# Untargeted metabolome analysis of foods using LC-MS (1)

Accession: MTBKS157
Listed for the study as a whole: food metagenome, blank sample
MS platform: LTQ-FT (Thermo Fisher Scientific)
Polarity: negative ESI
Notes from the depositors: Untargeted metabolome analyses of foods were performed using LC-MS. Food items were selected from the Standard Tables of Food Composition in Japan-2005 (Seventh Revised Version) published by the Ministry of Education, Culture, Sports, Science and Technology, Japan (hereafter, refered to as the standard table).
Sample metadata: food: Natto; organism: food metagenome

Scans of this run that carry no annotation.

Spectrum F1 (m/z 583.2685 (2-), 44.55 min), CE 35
idx  m/z  相対強度
1  193.161  229
2  240.764  382
3  267.224  542
4  281.292  326
5  289.244  754
6  299.590  582
7  323.237  221
8  326.968  252
9  341.488  288
10  421.235  240
11  451.253  392
12  452.424  230
13  453.341  235
14  467.361  408
15  539.381  999
16  552.564  538
17  553.412  243
18  564.301  230

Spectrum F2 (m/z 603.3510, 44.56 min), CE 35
idx  m/z  相対強度
1  180.087  122
2  209.130  184
3  228.197  542
4  266.248  842
5  275.158  157
6  292.120  126
7  310.277  623
8  327.300  182
9  347.323  82
10  391.343  157
11  438.298  248
12  455.439  71
13  487.335  90
14  490.372  101
15  558.339  169
16  559.419  999
17  584.348  220
18  585.321  414

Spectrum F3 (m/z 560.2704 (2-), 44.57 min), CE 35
idx  m/z  相対強度
1  445.366  62
2  479.484  999
3  525.392  814
4  541.516  65
5  542.322  400
6  543.336  89
7  959.466  83

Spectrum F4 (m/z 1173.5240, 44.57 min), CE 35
idx  m/z  相対強度
1  792.487  153
2  826.481  131
3  878.621  108
4  910.508  91
5  944.341  84
6  1008.379  101
7  1042.373  226
8  1089.621  50
9  1107.490  43
10  1121.453  242
11  1139.577  175
12  1154.722  152
13  1155.502  999

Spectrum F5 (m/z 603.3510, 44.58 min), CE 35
idx  m/z  相対強度
1  179.990  247
2  209.161  116
3  228.141  603
4  266.216  999
5  267.281  153
6  275.071  235
7  292.274  224
8  310.161  734
9  311.187  137
10  327.305  115
11  347.310  144
12  391.214  181
13  438.285  481
14  488.382  126
15  559.466  976
16  560.554  454
17  585.297  273
18  586.310  374

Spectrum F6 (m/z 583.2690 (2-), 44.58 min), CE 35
idx  m/z  相対強度
1  267.272  164
2  281.314  304
3  285.363  162
4  299.137  485
5  327.329  177
6  341.511  157
7  371.455  310
8  398.838  191
9  421.290  999
10  454.387  155
11  479.312  286
12  522.379  161
13  538.467  220
14  539.365  325
15  553.118  221
16  564.441  198
17  565.323  552
18  566.676  206

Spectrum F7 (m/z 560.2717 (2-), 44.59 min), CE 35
idx  m/z  相対強度
1  298.357  45
2  445.296  111
3  479.472  798
4  525.323  999
5  541.477  98
6  542.316  437
7  543.408  109
8  827.490  44
9  959.492  79

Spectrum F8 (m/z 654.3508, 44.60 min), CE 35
idx  m/z  相対強度
1  277.171  86
2  278.173  999
3  293.245  79
4  341.336  49
5  377.325  66
6  392.337  93
7  491.253  64
8  504.512  108
9  538.333  74
10  539.336  46
11  548.396  99
12  609.475  118
13  610.416  389
14  635.442  134
15  636.349  146

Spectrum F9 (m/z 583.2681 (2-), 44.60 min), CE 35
idx  m/z  相対強度
1  227.250  519
2  267.295  531
3  281.299  383
4  295.537  615
5  299.212  419
6  373.227  440
7  376.306  463
8  412.567  329
9  421.216  907
10  450.380  740
11  466.109  545
12  467.019  387
13  521.568  388
14  538.555  999
15  539.210  313
16  553.394  323
17  564.480  744
18  565.123  634

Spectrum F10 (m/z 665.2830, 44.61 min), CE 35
idx  m/z  相対強度
1  322.218  95
2  443.434  128
3  448.042  108
4  508.367  164
5  519.318  100
6  549.554  227
7  563.421  142
8  589.603  152
9  604.552  158
10  605.476  845
11  615.203  181
12  620.271  253
13  621.390  126
14  633.202  442
15  634.426  408
16  646.356  717
17  647.444  999
18  655.393  111

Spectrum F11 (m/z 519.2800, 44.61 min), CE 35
idx  m/z  相対強度
1  223.171  106
2  275.190  999
3  390.299  57
4  501.259  418

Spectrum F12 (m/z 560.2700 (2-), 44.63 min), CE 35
idx  m/z  相対強度
1  298.234  55
2  445.422  118
3  479.435  394
4  525.336  999
5  541.361  61
6  542.297  455
7  543.399  74
8  959.438  54

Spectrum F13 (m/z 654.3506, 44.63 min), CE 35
idx  m/z  相対強度
1  278.103  999
2  293.217  60
3  377.375  94
4  392.333  59
5  491.470  53
6  504.397  109
7  548.394  72
8  609.350  56
9  610.492  377
10  635.452  80
11  636.405  113

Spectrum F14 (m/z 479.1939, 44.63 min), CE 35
idx  m/z  相対強度
1  275.139  234
2  296.147  101
3  461.234  999

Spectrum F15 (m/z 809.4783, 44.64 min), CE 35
idx  m/z  相対強度
1  383.387  219
2  482.374  140
3  562.359  851
4  580.411  267
5  734.444  77
6  765.572  42
7  790.860  104
8  791.474  999

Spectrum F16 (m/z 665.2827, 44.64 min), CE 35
idx  m/z  相対強度
1  508.250  113
2  573.333  146
3  605.392  999
4  615.305  184
5  620.485  86
6  621.422  77
7  629.394  55
8  633.375  593
9  634.527  124
10  635.479  65
11  643.277  125
12  646.608  213
13  647.351  614
14  655.673  59

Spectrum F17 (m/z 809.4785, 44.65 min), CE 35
idx  m/z  相対強度
1  383.355  170
2  482.390  133
3  562.356  792
4  580.345  279
5  734.551  54
6  791.425  999

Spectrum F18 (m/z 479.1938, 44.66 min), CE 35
idx  m/z  相対強度
1  275.109  224
2  296.171  109
3  461.259  999

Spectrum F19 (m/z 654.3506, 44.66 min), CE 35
idx  m/z  相対強度
1  278.147  999
2  293.209  70
3  348.294  44
4  377.333  78
5  392.352  50
6  504.446  83
7  548.342  71
8  609.325  61
9  610.471  360
10  635.413  75
11  636.373  127

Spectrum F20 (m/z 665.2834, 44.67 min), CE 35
idx  m/z  相対強度
1  508.384  145
2  549.247  71
3  571.504  48
4  573.313  171
5  587.290  40
6  589.079  51
7  605.307  999
8  615.338  127
9  620.342  109
10  621.546  112
11  629.355  65
12  633.291  645
13  634.463  112
14  635.481  84
15  643.233  128
16  646.553  298
17  647.457  661

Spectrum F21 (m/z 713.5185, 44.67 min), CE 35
idx  m/z  相対強度
1  242.182  103
2  276.233  60
3  328.286  175
4  372.261  81
5  542.196  70
6  566.562  83
7  583.426  77
8  585.459  95
9  599.482  77
10  600.560  72
11  633.627  259
12  652.261  63
13  669.432  394
14  670.596  581
15  683.711  89
16  696.329  999
17  697.112  173
18  704.990  161

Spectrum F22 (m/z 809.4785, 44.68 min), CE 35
idx  m/z  相対強度
1  383.324  170
2  482.430  153
3  539.384  41
4  562.317  927
5  580.364  277
6  734.490  76
7  791.412  999

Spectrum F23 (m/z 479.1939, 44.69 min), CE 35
idx  m/z  相対強度
1  275.203  236
2  296.183  104
3  461.240  999

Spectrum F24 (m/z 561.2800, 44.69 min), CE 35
idx  m/z  相対強度
1  298.234  45
2  445.369  109
3  446.339  42
4  479.567  226
5  525.329  999
6  526.367  462
7  542.316  625
8  543.309  313

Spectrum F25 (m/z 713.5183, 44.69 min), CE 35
idx  m/z  相対強度
1  276.198  55
2  356.415  122
3  493.313  48
4  567.567  44
5  598.606  53
6  633.405  107
7  669.761  80
8  670.462  354
9  679.498  57
10  684.379  133
11  696.312  999
12  697.610  44
13  698.308  40
14  705.277  131

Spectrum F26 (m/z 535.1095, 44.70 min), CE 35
idx  m/z  相対強度
1  186.189  45
2  341.234  66
3  490.461  95
4  504.366  999
5  505.254  66
6  516.299  228

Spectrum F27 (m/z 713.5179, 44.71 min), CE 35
idx  m/z  相対強度
1  242.190  143
2  328.292  341
3  372.298  143
4  447.270  104
5  454.159  128
6  582.200  129
7  633.637  254
8  652.294  200
9  669.409  297
10  670.529  424
11  679.490  119
12  682.957  109
13  684.172  178
14  695.754  270
15  696.363  999
16  697.292  112
17  699.324  108
18  704.904  580

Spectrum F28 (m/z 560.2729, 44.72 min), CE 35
idx  m/z  相対強度
1  298.289  42
2  445.438  106
3  479.541  119
4  525.355  999
5  526.347  280
6  542.321  631
7  543.333  236

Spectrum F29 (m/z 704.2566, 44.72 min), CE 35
idx  m/z  相対強度
1  391.228  146
2  659.409  73
3  660.487  60
4  668.260  159
5  673.375  79
6  674.480  55
7  685.506  189
8  686.308  999

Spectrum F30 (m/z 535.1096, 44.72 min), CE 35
idx  m/z  相対強度
1  276.181  42
2  367.014  54
3  490.252  119
4  504.358  999
5  505.460  190
6  516.391  245
7  517.375  94
